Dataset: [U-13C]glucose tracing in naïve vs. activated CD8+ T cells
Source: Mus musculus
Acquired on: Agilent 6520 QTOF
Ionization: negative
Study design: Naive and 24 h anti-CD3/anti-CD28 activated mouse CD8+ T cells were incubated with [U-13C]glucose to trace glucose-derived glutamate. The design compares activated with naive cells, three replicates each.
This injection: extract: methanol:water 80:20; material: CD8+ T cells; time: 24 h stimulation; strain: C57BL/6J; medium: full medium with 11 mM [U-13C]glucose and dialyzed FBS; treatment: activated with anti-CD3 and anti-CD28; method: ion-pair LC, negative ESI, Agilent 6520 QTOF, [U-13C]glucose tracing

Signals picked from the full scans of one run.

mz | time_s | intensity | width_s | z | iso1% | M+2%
269.005 | 105 | 3.1e3 | 5 | - | - | -
197.040 | 105 | 2.8e3 | 1 | - | - | -
191.011 | 105 | 2.5e3 | 6 | - | - | -
287.011 | 105 | 2.5e3 | 2 | - | - | -
369.015 | 105 | 2.2e3 | 11 | - | - | -
335.008 | 105 | 2.0e3 | 12 | - | - | -
469.022 | 105 | 1.9e3 | 9 | - | - | -
186.999 | 105 | 1.8e3 | 4 | - | - | -
415.026 | 105 | 1.6e3 | 2 | - | - | -
449.018 | 105 | 1.6e3 | 6 | - | - | -
219.005 | 105 | 1.5e3 | 2 | - | - | -
167.070 | 105 | 1.4e3 | 2 | - | - | -
413.018 | 105 | 1.4e3 | 3 | - | - | -
531.011 | 105 | 1.4e3 | 2 | - | - | -
142.992 | 105 | 1.4e3 | 3 | - | - | -
235.006 | 105 | 1.3e3 | 4 | - | - | -
329.010 | 105 | 1.2e3 | 3 | - | - | -
170.999 | 105 | 1.2e3 | 2 | - | - | -
273.016 | 105 | 3.5e3 | 8 | 1 | 30 | -
245.003 | 105 | 3.3e3 | 3 | - | - | -
307.005 | 105 | 3.0e3 | 6 | - | - | -
405.018 | 105 | 2.9e3 | 5 | 1 | 17 | -
305.019 | 105 | 2.8e3 | 4 | 1 | 20 | -
223.016 | 105 | 2.4e3 | 7 | - | - | -
487.021 | 105 | 2.2e3 | 10 | - | - | -
281.002 | 105 | 2.0e3 | 10 | - | - | -
395.011 | 105 | 1.7e3 | 5 | - | - | -
283.016 | 105 | 1.5e3 | 2 | - | - | -
489.024 | 105 | 1.3e3 | 2 | - | - | -
243.001 | 105 | 1.2e3 | 4 | - | - | -
323.013 | 105 | 4.6e3 | 8 | 1 | 16 | -
241.011 | 105 | 4.3e3 | 8 | - | - | -
337.019 | 105 | 2.4e3 | 4 | - | - | -
289.011 | 105 | 2.3e3 | 5 | - | - | -
251.011 | 105 | 2.0e3 | 2 | 1 | 17 | 81
271.013 | 105 | 1.8e3 | 4 | - | - | -
333.017 | 105 | 1.7e3 | 2 | - | - | -
397.018 | 105 | 1.7e3 | 6 | - | - | -
365.022 | 105 | 1.6e3 | 1 | - | - | -
465.028 | 105 | 1.5e3 | 3 | - | - | -
239.006 | 105 | 1.5e3 | 8 | - | - | -
193.051 | 106 | 4.6e3 | 2 | - | - | -
387.017 | 106 | 2.2e3 | 18 | - | - | -
451.021 | 106 | 1.8e3 | 14 | - | - | -
231.001 | 106 | 1.6e3 | 6 | - | - | -
411.017 | 106 | 1.5e3 | 2 | - | - | -
221.006 | 106 | 1.4e3 | 1 | - | - | -
515.027 | 106 | 1.2e3 | 5 | - | - | -
225.007 | 106 | 2.6e3 | 2 | - | - | -
307.007 | 106 | 2.5e3 | 3 | - | - | -
303.012 | 106 | 2.1e3 | 6 | - | - | -
203.023 | 106 | 1.9e3 | 2 | - | - | -
441.011 | 106 | 1.8e3 | 9 | - | - | -
317.007 | 106 | 1.7e3 | 2 | - | - | -
263.005 | 106 | 1.5e3 | 4 | - | - | -
311.010 | 106 | 1.2e3 | 4 | - | - | -
373.014 | 106 | 4.0e3 | 5 | - | - | -
255.019 | 106 | 2.2e3 | 5 | - | - | -
409.010 | 106 | 2.0e3 | 8 | - | - | -
248.994 | 106 | 1.9e3 | 1 | - | - | -
349.015 | 106 | 1.6e3 | 4 | - | - | -
285.006 | 106 | 1.6e3 | 4 | - | - | -
158.012 | 106 | 1.2e3 | 4 | - | - | -
341.009 | 106 | 4.2e3 | 8 | - | - | -
119.036 | 106 | 3.1e3 | 10 | - | - | -
299.020 | 106 | 2.0e3 | 1 | - | - | -
630.985 | 106 | 1.9e3 | 3 | - | - | -
295.002 | 106 | 1.8e3 | 7 | - | - | -
694.985 | 106 | 1.7e3 | 4 | - | - | -
161.037 | 106 | 1.2e3 | 3 | - | - | -
461.024 | 106 | 1.2e3 | 4 | - | - | -
90.018 | 106 | 3.8e3 | 4 | - | - | -
159.025 | 106 | 3.4e3 | 1 | - | - | -
157.051 | 106 | 3.3e3 | 3 | - | - | -
531.000 | 106 | 1.7e3 | 4 | - | - | -
381.007 | 106 | 1.6e3 | 4 | - | - | -
427.015 | 106 | 1.6e3 | 8 | - | - | -
425.014 | 106 | 1.5e3 | 2 | - | - | -
189.002 | 106 | 1.5e3 | 2 | - | - | -
127.002 | 107 | 4.3e3 | 5 | - | - | -
199.805 | 107 | 2.9e3 | 5 | - | - | -
580.987 | 107 | 2.3e3 | 1 | - | - | -
353.012 | 107 | 2.3e3 | 18 | - | - | -
321.010 | 107 | 2.2e3 | 4 | - | - | -
211.055 | 107 | 2.2e3 | 3 | - | - | -
333.012 | 107 | 1.7e3 | 4 | - | - | -
447.021 | 107 | 1.2e3 | 1 | - | - | -
195.812 | 107 | 4.5e3 | 5 | - | - | -
343.008 | 107 | 1.9e3 | 3 | - | - | -
236.998 | 107 | 1.8e3 | 2 | - | - | -
367.011 | 107 | 1.8e3 | 4 | - | - | -
186.996 | 107 | 1.2e3 | 3 | - | - | -
411.011 | 107 | 1.2e3 | 3 | - | - | -
242.996 | 107 | 1.2e3 | 2 | - | - | -
503.021 | 107 | 1.2e3 | 2 | - | - | -
244.997 | 108 | 2.7e3 | 2 | - | - | -
159.015 | 108 | 2.1e3 | 2 | - | - | -
218.997 | 108 | 1.7e3 | 3 | - | - | -
489.017 | 108 | 1.4e3 | 3 | - | - | -
209.045 | 108 | 4.6e3 | 2 | 1 | 17 | -
